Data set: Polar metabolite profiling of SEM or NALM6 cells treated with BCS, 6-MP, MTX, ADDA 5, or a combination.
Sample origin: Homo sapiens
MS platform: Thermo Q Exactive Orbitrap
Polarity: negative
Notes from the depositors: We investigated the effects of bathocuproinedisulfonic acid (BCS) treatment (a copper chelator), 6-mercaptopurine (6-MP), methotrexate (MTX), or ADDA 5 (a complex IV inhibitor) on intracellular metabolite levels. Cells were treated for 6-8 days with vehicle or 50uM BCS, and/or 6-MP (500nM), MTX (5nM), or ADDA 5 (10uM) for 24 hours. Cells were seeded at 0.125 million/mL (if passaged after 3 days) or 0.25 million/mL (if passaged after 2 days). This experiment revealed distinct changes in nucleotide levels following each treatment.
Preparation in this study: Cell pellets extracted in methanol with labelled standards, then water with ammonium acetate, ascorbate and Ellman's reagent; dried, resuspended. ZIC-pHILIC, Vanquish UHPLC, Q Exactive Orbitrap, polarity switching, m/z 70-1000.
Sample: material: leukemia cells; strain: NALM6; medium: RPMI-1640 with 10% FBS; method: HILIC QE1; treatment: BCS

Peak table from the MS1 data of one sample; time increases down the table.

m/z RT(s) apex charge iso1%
379.992 180 1.7e6 - -
417.950 180 5.2e5 - -
141.955 180 5.1e6 - -
854.883 180 3.4e6 1 39
128.964 180 3.4e6 - -
426.968 180 2.6e6 - -
187.948 180 2.4e6 - -
129.020 180 2.1e6 - -
384.944 180 1.9e6 - -
109.983 180 1.7e6 - -
125.012 180 1.7e6 - -
133.041 180 1.5e6 - -
335.947 180 1.3e6 - -
367.981 180 1.2e6 - -
140.971 180 1.2e6 - -
825.913 180 1.1e6 - -
576.768 180 1.1e6 - -
79.019 180 1.1e6 - -
395.178 180 7.9e5 - -
341.957 180 6.5e5 - -
380.984 180 5.6e5 - -
242.005 181 1.1e6 - -
261.959 182 4.3e6 1 16
255.063 182 3.6e6 - -
169.988 182 2.9e6 - -
287.998 182 2.4e6 - -
211.073 182 2.1e6 - -
367.007 182 1.9e6 - -
116.964 182 1.8e6 - -
139.964 182 1.7e6 - -
293.953 182 1.5e6 - -
167.958 182 1.0e6 - -
166.051 182 9.1e5 - -
168.992 182 9.0e5 - -
274.001 182 7.8e5 - -
307.112 182 7.2e5 - -
382.985 182 6.8e5 - -
108.975 183 4.2e6 - -
84.975 183 3.1e6 - -
192.030 183 1.1e6 - -
343.968 183 1.0e6 - -
275.014 183 8.7e5 - -
243.991 183 7.5e5 - -
372.958 183 6.4e5 - -
333.043 184 1.6e6 - -
824.909 185 3.6e6 - -
198.002 185 1.7e6 - -
291.950 185 1.5e6 - -
143.958 185 1.4e6 - -
217.982 185 1.1e6 - -
383.966 186 1.7e6 - -
259.971 186 2.0e6 - -
230.962 186 9.3e5 - -
436.046 187 1.5e6 - -
123.986 188 4.0e6 - -
257.872 188 2.9e6 - -
277.983 188 1.6e6 - -
305.979 189 9.1e5 - -
167.005 190 4.1e6 - -
124.987 190 3.4e6 - -
306.967 190 2.5e6 - -
394.924 190 1.8e6 - -
364.991 190 1.5e6 - -
394.758 190 1.3e6 - -
259.966 190 1.1e6 - -
310.977 190 8.7e5 - -
416.947 191 3.6e6 - -
94.996 191 2.8e6 - -
322.980 191 2.4e6 - -
218.990 191 2.2e6 - -
230.004 191 1.2e6 - -
262.979 191 1.1e6 - -
293.176 191 1.1e6 - -
261.989 193 1.9e6 - -
258.097 193 1.6e6 - -
302.015 193 1.3e6 - -
141.985 193 1.2e6 - -
307.004 194 1.5e6 - -
286.972 194 6.5e5 - -
123.994 194 4.3e6 - -
92.998 194 3.0e6 - -
257.955 194 2.8e6 - -
140.990 194 2.5e6 - -
154.996 194 2.4e6 - -
242.005 194 2.3e6 - -
202.014 194 2.2e6 - -
109.983 194 2.1e6 - -
246.970 194 1.9e6 - -
91.727 194 1.9e6 - -
258.032 194 1.4e6 - -
181.992 196 5.2e6 - -
134.007 196 5.1e6 - -
258.092 196 4.2e6 - -
335.017 196 3.8e6 - -
411.964 196 3.5e6 - -
366.970 196 3.5e6 - -
353.975 196 3.2e6 - -
436.046 196 2.4e6 - -
395.174 196 1.9e6 - -
126.986 197 3.8e6 - -
262.983 197 3.6e6 - -
310.977 197 2.6e6 - -
259.963 197 2.5e6 - -
412.956 197 2.1e6 - -
232.968 197 1.8e6 - -
259.966 197 1.7e6 - -
231.995 197 1.3e6 - -
233.987 197 1.2e6 - -
823.914 199 5.1e6 - -
164.989 199 4.9e6 - -
212.965 199 2.1e6 - -
88.106 199 1.8e6 - -
111.991 201 2.7e6 - -
192.979 201 2.3e6 - -
78.905 201 1.5e6 - -
372.958 201 1.1e6 - -
208.974 202 5.3e6 - -
225.997 202 4.7e6 - -
156.001 202 1.6e6 - -
246.970 202 1.4e6 - -
310.987 202 1.1e6 - -
207.983 204 4.8e6 - -
153.989 204 2.6e6 - -
395.008 204 2.3e6 - -
394.759 204 2.1e6 - -
258.008 205 5.1e6 - -
164.018 205 4.5e6 - -
257.952 205 4.2e6 - -
233.977 205 4.1e6 - -
226.009 205 3.1e6 - -
101.025 205 2.9e6 - -
395.015 205 2.7e6 - -
111.009 205 2.7e6 - -
205.982 205 2.2e6 - -
394.909 205 2.0e6 - -
173.026 205 1.6e6 - -
230.995 205 1.2e6 - -
255.667 206 5.1e5 - -
189.979 207 3.8e6 - -
258.091 207 3.5e6 - -
243.985 207 3.4e6 - -
257.868 207 3.3e6 - -
352.981 207 3.1e6 - -
91.728 207 2.2e6 - -
394.752 207 1.6e6 - -
259.921 207 1.5e6 - -
198.002 209 4.2e6 - -
235.978 209 3.8e6 - -
306.967 209 3.5e6 - -
228.008 209 2.2e6 - -
303.984 209 1.9e6 - -
205.974 210 3.6e6 - -
154.996 210 3.0e6 - -
258.631 211 6.5e5 - -
307.004 212 4.5e6 - -
258.008 212 3.8e6 - -
154.004 212 3.2e6 - -
109.983 212 3.0e6 - -
147.015 212 2.6e6 - -
259.966 212 2.2e6 - -
244.007 212 1.7e6 - -
91.727 212 1.7e6 - -
257.872 213 4.2e6 - -
218.990 213 3.8e6 - -
176.984 213 3.5e6 - -
111.986 213 3.1e6 - -
394.758 213 2.7e6 - -
395.015 213 1.8e6 - -
310.987 213 1.2e6 - -
98.991 215 3.2e6 - -
189.979 215 2.8e6 - -
258.032 215 1.5e6 - -
258.021 215 1.2e6 - -
394.901 216 6.7e5 - -
258.091 216 4.4e6 - -
394.916 216 3.3e6 - -
218.975 216 2.4e6 - -
262.984 216 2.1e6 - -
140.990 218 3.0e6 - -
278.984 220 4.9e6 - -
306.967 220 4.0e6 - -
138.980 220 3.2e6 - -
178.987 220 2.8e6 - -
395.179 220 2.3e6 - -
257.936 220 1.9e6 - -
188.984 221 5.0e6 - -
256.975 221 5.0e6 - -
120.999 221 3.8e6 - -
232.986 221 2.9e6 - -
156.001 221 2.5e6 - -
205.974 223 4.1e6 - -
184.023 223 3.6e6 - -
259.963 223 2.7e6 - -
261.990 223 2.3e6 - -
286.972 223 1.8e6 - -
306.957 223 1.6e6 - -
395.015 224 1.4e6 - -
258.008 224 3.7e6 - -
218.990 224 3.4e6 - -
220.974 224 3.4e6 - -
